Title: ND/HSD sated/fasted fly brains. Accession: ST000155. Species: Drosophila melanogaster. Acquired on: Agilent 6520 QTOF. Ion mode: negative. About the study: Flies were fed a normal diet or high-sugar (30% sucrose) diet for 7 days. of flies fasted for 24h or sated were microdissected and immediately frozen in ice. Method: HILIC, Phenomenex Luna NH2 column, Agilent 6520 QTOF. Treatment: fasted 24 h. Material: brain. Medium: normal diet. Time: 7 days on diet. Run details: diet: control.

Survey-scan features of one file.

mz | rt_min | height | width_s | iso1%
314.918 | 13.89 | 7.6e2 | 18 | -
285.099 | 13.89 | 7.1e2 | 48 | -
336.897 | 13.91 | 8.1e2 | 6 | -
216.923 | 13.92 | 9.5e2 | 23 | -
174.952 | 13.94 | 1.7e3 | 20 | -
246.898 | 13.94 | 8.9e2 | 17 | -
254.907 | 13.97 | 1.1e3 | 10 | -
255.106 | 13.97 | 7.4e2 | 7 | -
1000.925 | 13.99 | 1.7e3 | 97 | -
994.009 | 13.99 | 7.5e2 | 18 | 64
181.006 | 14.01 | 8.7e2 | 11 | -
204.965 | 14.01 | 7.5e2 | 16 | -
216.920 | 14.01 | 7.3e2 | 35 | -
984.001 | 14.02 | 8.2e2 | 90 | -
208.069 | 14.04 | 7.0e2 | 60 | -
993.505 | 14.06 | 7.5e2 | 12 | -
276.942 | 14.07 | 9.5e2 | 21 | -
244.908 | 14.09 | 9.5e2 | 20 | -
989.977 | 14.11 | 1.8e3 | 14 | 64
247.044 | 14.11 | 9.1e2 | 13 | -
195.079 | 14.14 | 1.2e3 | 14 | -
238.899 | 14.14 | 7.6e2 | 28 | -
235.180 | 14.14 | 7.0e2 | 34 | -
258.921 | 14.16 | 8.8e2 | 9 | -
314.923 | 14.16 | 7.5e2 | 13 | -
977.973 | 14.16 | 7.0e2 | 16 | 88
244.904 | 14.17 | 8.1e2 | 16 | -
214.931 | 14.19 | 1.3e3 | 18 | -
174.952 | 14.21 | 1.5e3 | 10 | -
217.002 | 14.24 | 1.5e3 | 130 | -
983.994 | 14.24 | 9.0e2 | 87 | -
192.902 | 14.24 | 8.3e2 | 28 | -
986.966 | 14.24 | 7.0e2 | 12 | 118
975.960 | 14.26 | 1.1e3 | 15 | 92
171.138 | 14.26 | 9.1e2 | 60 | -
174.104 | 14.26 | 7.8e2 | 36 | -
131.082 | 14.27 | 1.7e3 | 70 | -
238.903 | 14.27 | 7.4e2 | 13 | -
976.961 | 14.27 | 7.1e2 | 13 | -
966.472 | 14.29 | 1.2e3 | 14 | -
254.905 | 14.31 | 1.2e3 | 23 | -
247.048 | 14.31 | 8.2e2 | 11 | -
208.932 | 14.34 | 7.5e2 | 21 | -
134.972 | 14.36 | 1.5e3 | 93 | -
270.927 | 14.36 | 8.6e2 | 7 | -
195.085 | 14.39 | 1.4e3 | 24 | -
337.077 | 14.44 | 1.7e3 | 23 | -
220.886 | 14.44 | 9.7e2 | 16 | -
193.053 | 14.44 | 6.7e2 | 10 | -
216.923 | 14.46 | 6.8e2 | 13 | -
950.955 | 14.47 | 1.2e3 | 13 | 100
283.263 | 14.49 | 1.0e3 | 28 | -
247.045 | 14.51 | 9.0e2 | 10 | -
352.865 | 14.51 | 7.1e2 | 20 | -
244.904 | 14.51 | 6.9e2 | 16 | -
248.972 | 14.54 | 2.0e3 | 103 | -
220.889 | 14.54 | 1.2e3 | 8 | -
152.937 | 14.54 | 8.9e2 | 20 | -
285.097 | 14.54 | 8.1e2 | 14 | -
294.892 | 14.56 | 8.2e2 | 21 | -
233.044 | 14.57 | 8.4e2 | 17 | -
235.184 | 14.57 | 7.9e2 | 13 | -
192.953 | 14.61 | 8.5e2 | 16 | -
238.900 | 14.62 | 6.8e2 | 33 | -
958.960 | 14.64 | 7.2e2 | 10 | -
230.915 | 14.66 | 8.8e2 | 39 | -
310.894 | 14.67 | 1.4e3 | 33 | -
195.083 | 14.67 | 1.3e3 | 18 | -
121.028 | 14.67 | 7.8e2 | 27 | -
235.180 | 14.67 | 6.7e2 | 19 | -
176.928 | 14.69 | 1.5e3 | 39 | -
1002.922 | 14.72 | 1.7e3 | 32 | -
254.960 | 14.72 | 1.7e3 | 7 | -
270.931 | 14.72 | 8.8e2 | 26 | -
196.905 | 14.72 | 8.6e2 | 19 | -
115.078 | 14.74 | 6.9e2 | 17 | -
171.136 | 14.77 | 9.2e2 | 8 | -
247.045 | 14.77 | 7.7e2 | 12 | -
176.047 | 14.81 | 8.2e2 | 10 | -
138.939 | 14.82 | 1.4e3 | 18 | -
195.085 | 14.86 | 8.8e2 | 9 | -
314.924 | 14.86 | 6.9e2 | 7 | -
214.918 | 14.87 | 1.1e3 | 8 | -
192.954 | 14.89 | 7.4e2 | 19 | -
152.933 | 14.89 | 6.8e2 | 11 | -
270.927 | 14.91 | 7.7e2 | 4 | -
352.858 | 14.94 | 7.9e2 | 10 | -
234.921 | 14.99 | 1.3e3 | 10 | -
283.264 | 14.99 | 1.0e3 | 13 | -
156.985 | 15.01 | 9.5e2 | 21 | -
212.912 | 15.01 | 7.4e2 | 20 | -
176.929 | 15.02 | 1.0e3 | 33 | -
198.963 | 15.09 | 6.7e2 | 12 | -
254.903 | 15.11 | 6.9e2 | 7 | -
152.937 | 15.12 | 7.0e2 | 17 | -
270.881 | 15.17 | 1.5e3 | 42 | -
247.045 | 15.17 | 8.3e2 | 5 | -
156.987 | 15.19 | 9.4e2 | 10 | -
188.934 | 15.26 | 1.2e3 | 22 | -
294.887 | 15.29 | 7.5e2 | 48 | -
234.923 | 15.31 | 1.6e3 | 68 | -
254.898 | 15.37 | 7.6e2 | 13 | -
274.880 | 15.41 | 7.8e2 | 36 | -
196.903 | 15.41 | 7.3e2 | 14 | -
366.882 | 15.41 | 6.9e2 | 15 | -
364.885 | 15.42 | 1.2e3 | 7 | -
156.988 | 15.44 | 8.5e2 | 9 | -
247.044 | 15.44 | 7.8e2 | 5 | -
293.889 | 15.44 | 6.6e2 | 25 | -
270.879 | 15.46 | 1.4e3 | 15 | -
254.960 | 15.47 | 1.1e3 | 7 | -
176.929 | 15.49 | 1.0e3 | 30 | -
233.044 | 15.49 | 8.3e2 | 28 | -
248.870 | 15.49 | 8.2e2 | 12 | -
396.860 | 15.51 | 7.6e2 | 24 | -
192.954 | 15.52 | 1.1e3 | 38 | -
152.933 | 15.52 | 6.7e2 | 20 | -
352.858 | 15.54 | 9.5e2 | 39 | -
156.986 | 15.54 | 8.1e2 | 13 | -
287.911 | 15.54 | 6.9e2 | 59 | -
258.921 | 15.56 | 1.7e3 | 83 | -
234.922 | 15.57 | 1.8e3 | 57 | -
274.878 | 15.57 | 8.1e2 | 8 | -
293.889 | 15.57 | 7.9e2 | 5 | -
176.984 | 15.59 | 1.5e3 | 6 | -
1062.019 | 15.61 | 7.0e2 | 106 | -
370.866 | 15.62 | 8.9e2 | 32 | -
196.906 | 15.62 | 6.8e2 | 14 | -
283.263 | 15.64 | 1.0e3 | 44 | -
171.136 | 15.64 | 7.4e2 | 9 | -
270.931 | 15.66 | 8.6e2 | 9 | -
287.952 | 15.67 | 8.6e2 | 8 | -
1034.991 | 15.69 | 7.5e2 | 54 | -
396.864 | 15.69 | 6.6e2 | 23 | -
303.022 | 15.71 | 1.4e3 | 11 | -
88.041 | 15.71 | 1.4e3 | 13 | -
275.948 | 15.71 | 8.1e2 | 11 | -
248.868 | 15.71 | 7.4e2 | 4 | -
209.976 | 15.72 | 1.1e3 | 16 | -
114.019 | 15.74 | 1.1e3 | 12 | -
270.883 | 15.74 | 1.0e3 | 12 | -
343.950 | 15.74 | 7.5e2 | 13 | -
461.949 | 15.74 | 6.9e2 | 12 | -
383.970 | 15.76 | 1.4e3 | 11 | -
155.010 | 15.76 | 1.0e3 | 7 | -
167.020 | 15.76 | 8.6e2 | 16 | -
325.010 | 15.79 | 1.1e3 | 15 | -
182.030 | 15.79 | 6.9e2 | 17 | -
173.106 | 15.82 | 1.6e3 | 7 | -
71.014 | 15.82 | 9.0e2 | 10 | -
487.100 | 15.82 | 8.8e2 | 13 | -
293.893 | 15.82 | 8.2e2 | 19 | -
188.906 | 15.87 | 1.1e3 | 6 | -
301.066 | 15.89 | 9.6e2 | 11 | -
317.037 | 15.89 | 7.6e2 | 12 | -
146.155 | 15.91 | 9.8e2 | 12 | -
315.081 | 15.91 | 7.5e2 | 8 | -
562.034 | 15.92 | 1.9e3 | 9 | -
223.992 | 15.92 | 8.2e2 | 12 | -
339.027 | 15.94 | 8.5e2 | 11 | -
157.123 | 15.96 | 1.9e3 | 226 | -
214.914 | 15.96 | 1.1e3 | 16 | -
270.927 | 15.96 | 7.7e2 | 5 | -
331.053 | 15.96 | 7.5e2 | 9 | -
310.900 | 15.99 | 2.1e3 | 86 | -
293.891 | 15.99 | 9.7e2 | 16 | -
247.042 | 15.99 | 9.5e2 | 10 | -
397.984 | 15.99 | 6.8e2 | 14 | -
270.881 | 16.01 | 1.6e3 | 12 | -
140.936 | 16.01 | 9.7e2 | 22 | -
257.925 | 16.01 | 8.6e2 | 14 | -
235.180 | 16.01 | 6.7e2 | 9 | -
287.913 | 16.02 | 7.1e2 | 6 | -
691.975 | 16.04 | 1.2e3 | 53 | -
283.265 | 16.04 | 8.4e2 | 29 | -
352.858 | 16.06 | 1.3e3 | 19 | -
294.889 | 16.06 | 9.5e2 | 39 | -
370.865 | 16.09 | 1.0e3 | 31 | -
212.910 | 16.09 | 9.5e2 | 55 | -
121.029 | 16.09 | 8.5e2 | 31 | -
176.047 | 16.09 | 7.4e2 | 13 | -
115.004 | 16.11 | 8.0e2 | 7 | -
150.939 | 16.12 | 1.2e3 | 54 | -
156.986 | 16.12 | 1.0e3 | 42 | -
249.021 | 16.12 | 1.0e3 | 17 | -
366.886 | 16.14 | 7.0e2 | 24 | -
230.857 | 16.16 | 8.3e2 | 21 | -
114.926 | 16.17 | 1.9e3 | 105 | -
188.904 | 16.17 | 1.5e3 | 30 | -
217.003 | 16.17 | 7.9e2 | 18 | -
247.040 | 16.17 | 7.0e2 | 12 | -
236.860 | 16.22 | 1.2e3 | 32 | -
293.889 | 16.24 | 9.5e2 | 4 | -
396.862 | 16.24 | 8.4e2 | 19 | -
283.266 | 16.27 | 9.9e2 | 15 | -
247.045 | 16.27 | 9.1e2 | 11 | -
188.935 | 16.27 | 7.2e2 | 8 | -
134.973 | 16.27 | 7.1e2 | 16 | -
308.836 | 16.27 | 7.0e2 | 37 | -
115.076 | 16.27 | 6.7e2 | 96 | -
